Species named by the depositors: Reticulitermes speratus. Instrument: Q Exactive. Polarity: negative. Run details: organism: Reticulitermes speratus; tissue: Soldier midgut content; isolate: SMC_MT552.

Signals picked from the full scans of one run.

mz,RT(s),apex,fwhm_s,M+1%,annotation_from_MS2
817.473,2128,4.1e4,18,-,
742.537,2131,2.4e7,13,48,
810.525,2131,1.6e6,15,46,
826.499,2131,1.2e6,15,35,
872.496,2131,4.1e5,15,36,
805.534,2131,1.6e5,15,41,
840.510,2131,1.3e5,15,58,
933.465,2131,1.1e5,15,40,
910.461,2131,1.1e5,15,54,
904.512,2131,9.9e4,10,34,
1486.082,2131,9.7e4,8,88,
433.161,2131,6.8e4,219,-,
1017.424,2131,6.3e4,13,-,
929.470,2131,5.8e4,13,-,
947.515,2131,5.7e4,15,-,
281.248,2131,5.6e4,10,-,
876.517,2131,5.2e4,13,-,
390.871,2131,4.2e4,30,-,
892.465,2131,4.2e4,15,-,
584.525,2133,6.8e4,15,-,
424.986,2133,6.0e4,65,-,
856.520,2134,6.9e4,13,-,
801.500,2134,5.0e4,15,-,
962.472,2134,4.9e4,18,-,
862.492,2134,4.6e4,18,-,
581.525,2137,1.1e5,11,-,
956.455,2137,5.3e4,18,-,
626.536,2139,1.2e5,15,53,
834.525,2139,7.0e4,10,-,
766.538,2141,7.5e5,12,55,
596.525,2141,8.0e4,12,39,
820.597,2146,4.8e4,21,-,
750.544,2146,4.3e4,11,-,
801.612,2150,1.5e5,15,49,
685.564,2150,5.5e4,37,-,
730.538,2152,3.7e5,16,46,
768.554,2156,7.9e4,14,45,
712.528,2156,4.3e4,12,-,
626.536,2160,9.0e4,10,47,
844.606,2160,4.3e4,16,84,
455.862,2160,4.3e4,101,-,
790.596,2160,4.2e4,14,34,
608.525,2168,8.5e4,22,41,
730.539,2178,7.1e5,10,44,PE 35:1; C40H78NO8P [M-H]-
700.528,2178,2.8e5,18,45,
798.527,2178,7.9e4,10,41,
697.565,2178,7.4e4,16,36,
814.501,2178,5.5e4,10,60,
352.853,2188,3.8e5,9,8,
469.780,2188,1.3e5,9,-,
557.833,2188,1.3e5,9,-,
756.554,2188,1.2e5,18,57,
366.905,2188,1.1e5,9,-,
660.708,2188,1.1e5,13,-,
367.906,2188,7.1e4,9,-,
348.859,2188,6.7e4,14,-,
416.846,2188,6.5e4,13,-,
518.236,2188,6.3e4,9,-,
361.889,2188,6.0e4,9,-,
356.830,2188,5.5e4,9,-,
350.858,2188,4.8e4,9,-,
840.612,2190,5.6e4,18,54,
806.591,2193,1.4e5,13,49,
702.544,2193,8.1e4,13,52,
726.544,2195,5.9e5,10,50,
803.628,2195,7.1e4,19,55,
794.530,2195,6.1e4,8,52,
810.503,2195,4.5e4,8,77,
768.554,2197,5.7e4,25,49,
750.544,2200,4.5e5,12,47,
816.612,2200,7.8e4,16,48,
818.531,2200,4.5e4,10,56,
832.606,2207,2.4e6,15,52,
900.594,2207,2.4e5,15,52,
916.568,2207,2.2e5,13,54,
822.579,2207,9.8e4,13,54,
729.562,2207,9.2e4,13,-,
984.556,2207,6.2e4,17,53,
962.564,2207,5.3e4,13,61,
849.596,2207,4.5e4,15,-,
810.504,2213,1.3e5,13,41,
726.544,2215,1.5e6,11,50,
249.978,2215,1.3e6,9,5,
231.931,2215,6.0e5,9,-,
352.853,2215,4.3e5,9,-,
744.554,2215,3.9e5,11,48,
469.780,2215,2.1e5,11,-,
557.832,2215,2.0e5,15,-,
348.859,2215,1.7e5,11,-,
660.708,2215,1.6e5,11,-,
299.919,2215,1.4e5,9,-,
794.531,2215,1.4e5,11,53,
366.905,2215,1.4e5,11,-,
239.949,2215,1.3e5,9,-,
315.893,2215,1.2e5,9,-,
420.840,2215,1.0e5,9,-,
436.814,2215,8.6e4,9,-,
367.906,2215,7.5e4,9,-,
416.846,2215,7.3e4,17,-,
232.931,2215,7.3e4,9,-,
383.880,2215,7.2e4,9,-,
247.983,2215,6.9e4,9,-,
225.897,2215,6.8e4,9,-,
361.890,2215,6.6e4,9,-,
350.858,2215,5.2e4,13,-,
313.968,2215,4.9e4,23,-,
241.946,2215,4.5e4,11,-,
356.830,2215,4.4e4,13,-,
752.559,2217,1.1e6,11,51,
820.546,2217,1.3e5,11,46,
836.520,2217,8.3e4,11,52,
699.581,2224,5.1e4,23,-,
820.606,2226,4.7e4,15,47,
600.512,2228,4.2e4,10,-,
728.559,2230,1.6e6,13,49,
796.547,2230,1.8e5,13,40,
610.541,2230,1.6e5,21,32,
858.518,2230,4.4e4,8,-,
758.570,2234,4.7e4,11,53,
958.475,2234,4.0e4,9,-,
744.554,2236,6.4e6,11,47,
812.543,2236,5.9e5,11,45,
828.515,2236,4.8e5,11,47,
874.512,2236,1.5e5,11,38,
896.503,2236,1.4e5,9,43,
714.544,2236,1.0e5,21,-,
880.530,2236,7.0e4,11,51,
844.479,2236,6.0e4,9,44,
942.496,2236,5.8e4,11,-,
889.485,2236,5.5e4,9,85,
912.478,2236,5.2e4,9,-,
802.514,2236,4.7e4,11,-,
842.529,2236,4.7e4,11,-,
818.487,2236,4.5e4,13,-,
807.550,2236,4.5e4,11,-,
770.570,2241,9.3e4,15,35,
469.780,2247,7.2e4,10,-,
557.832,2247,5.6e4,12,-,
469.780,2262,5.0e4,13,-,
378.918,2262,4.7e4,342,-,
758.570,2264,1.5e5,19,52,
609.557,2266,1.7e5,13,40,
770.570,2268,1.1e5,10,42,
624.556,2268,4.6e4,13,37,
599.528,2268,4.3e4,11,-,
877.632,2272,4.0e4,11,53,
326.905,2274,8.1e4,575,-,
818.628,2282,5.7e4,16,47,
758.570,2289,8.5e4,12,35,
636.557,2289,7.4e4,12,40,
812.520,2294,8.3e4,12,49,
728.560,2295,8.1e5,12,48,
796.547,2295,8.7e4,12,53,
730.575,2308,3.6e5,11,44,
798.562,2308,4.1e4,15,42,
310.931,2316,7.0e4,536,-,
891.648,2316,4.0e4,10,-,
754.575,2324,6.9e4,13,46,
248.960,2326,6.1e4,518,-,
288.936,2326,4.8e4,338,-,
780.591,2328,6.0e4,10,50,
478.853,2331,5.2e4,439,-,
709.543,2336,4.1e4,12,45,
638.573,2337,4.8e4,10,43,
756.591,2340,1.4e5,12,43,
772.586,2341,1.1e5,10,47,
462.879,2351,4.6e4,221,-,
500.784,2358,5.0e4,8,-,
469.780,2360,4.2e4,13,-,
637.588,2379,8.7e4,15,56,
410.866,2381,8.4e4,558,-,
394.892,2381,8.2e4,559,-,
348.896,2382,6.9e4,609,-,
500.784,2386,1.4e5,5,-,
469.780,2386,8.2e4,9,-,
557.833,2386,6.0e4,7,-,
502.779,2386,5.9e4,5,-,
660.709,2386,4.6e4,7,-,
557.833,2397,7.7e4,8,-,
469.780,2397,7.2e4,8,-,
332.922,2414,5.4e4,538,-,
794.606,2424,4.4e4,11,49,
231.931,2440,7.6e5,7,-,
557.833,2440,4.8e5,7,-,
469.780,2440,4.7e5,8,-,
352.853,2440,3.3e5,7,8,
299.919,2440,2.6e5,7,-,
660.709,2440,2.0e5,7,-,
315.893,2440,1.7e5,7,-,
348.859,2440,1.4e5,10,-,
383.880,2440,1.3e5,7,-,
361.889,2440,1.1e5,7,-,
416.846,2440,1.1e5,10,-,
367.907,2440,1.1e5,7,-,
432.820,2440,9.2e4,13,-,
239.949,2440,8.3e4,7,-,
366.905,2440,8.2e4,7,-,
232.931,2440,7.3e4,7,-,
420.840,2440,7.3e4,7,-,
399.854,2440,7.2e4,7,-,
